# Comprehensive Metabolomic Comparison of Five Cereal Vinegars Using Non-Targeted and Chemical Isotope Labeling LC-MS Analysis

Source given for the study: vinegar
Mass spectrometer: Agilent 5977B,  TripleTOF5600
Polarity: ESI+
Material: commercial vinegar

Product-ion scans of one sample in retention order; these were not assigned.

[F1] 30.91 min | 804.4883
804.4767=100.0; 787.4567=19.6; 683.4041=14.1; 373.2169=8.5
105.0722=5.5; 787.4863=4.8; 225.1267=4.3; 133.0883=3.6
177.1085=3.4; 787.4116=2.8; 549.3264=2.7; 313.1865=2.5
89.0610=2.4; 269.1588=2.3

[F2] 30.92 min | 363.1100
261.0429=100.0; 217.0560=45.7; 160.9928=36.9; 279.0487=15.5
204.9720=14.2; 56.9690=13.5; 235.0593=13.2; 116.9971=10.0
235.0819=8.1; 217.0415=7.8; 113.0256=7.0; 307.0519=7.0

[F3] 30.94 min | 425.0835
221.9556=100.0; 222.9600=53.1; 263.0448=32.0; 249.9379=18.7
150.9859=14.6; 149.9870=14.5; 149.0250=9.6

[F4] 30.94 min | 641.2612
261.0449=100.0; 363.1114=91.7; 641.2700=31.6; 235.0669=19.8
301.1421=19.4; 204.9810=15.4; 217.0620=10.8; 307.0549=9.0
279.0523=6.0; 217.0462=5.7; 160.9968=4.4

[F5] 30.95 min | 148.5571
65.0402=100.0; 93.0342=20.3; 121.0312=20.0; 53.0044=5.8
74.0162=5.0; 57.9381=4.3; 50.0173=4.0

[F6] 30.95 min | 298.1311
266.0148=100.0; 249.9900=91.3; 282.0536=78.6; 261.0341=47.7
208.0299=14.2; 73.0473=12.6; 206.0126=10.6; 282.0378=10.3
191.9953=10.2; 160.9959=9.4; 207.0398=7.1; 113.0239=5.2
74.0507=4.2

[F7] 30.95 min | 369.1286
238.9927=100.0; 151.0128=60.8; 257.0093=30.5; 256.9879=18.3
149.0244=13.9; 238.9207=11.8; 195.0077=10.6; 167.0069=4.9

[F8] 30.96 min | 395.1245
264.9907=100.0; 236.9984=59.1; 168.9447=20.0; 293.0622=13.1
266.0134=12.5; 193.0036=10.7

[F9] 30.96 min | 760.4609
760.4636=100.0; 743.4333=42.9; 639.3762=27.4; 373.2249=14.4
225.1304=9.0; 105.0669=7.6; 133.0857=7.1; 743.3796=5.5
282.0472=5.3; 207.0289=4.9; 281.0547=4.8; 699.3974=4.0
177.1103=3.4; 269.1588=3.3

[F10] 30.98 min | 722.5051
722.4988=100.0; 705.4753=36.1; 147.1015=20.0; 485.3405=10.9
73.0657=4.8; 359.2009=4.0; 291.2301=3.8; 613.4272=3.4
541.3869=3.2; 315.1614=3.0; 149.0795=3.0; 247.1974=2.9
165.0962=2.2; 347.2420=2.0

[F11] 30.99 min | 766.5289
766.5334=100.0; 749.5033=37.1; 147.1007=12.9; 749.4547=9.3
529.3564=8.0; 291.2270=4.7; 335.2563=4.2; 657.4552=3.6
73.0650=2.2; 101.0594=1.9; 221.1385=1.7; 403.2353=1.7
165.0915=1.7

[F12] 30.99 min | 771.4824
771.4870=100.0; 771.4564=10.6; 771.6049=10.4; 771.4423=1.7
771.6324=1.7
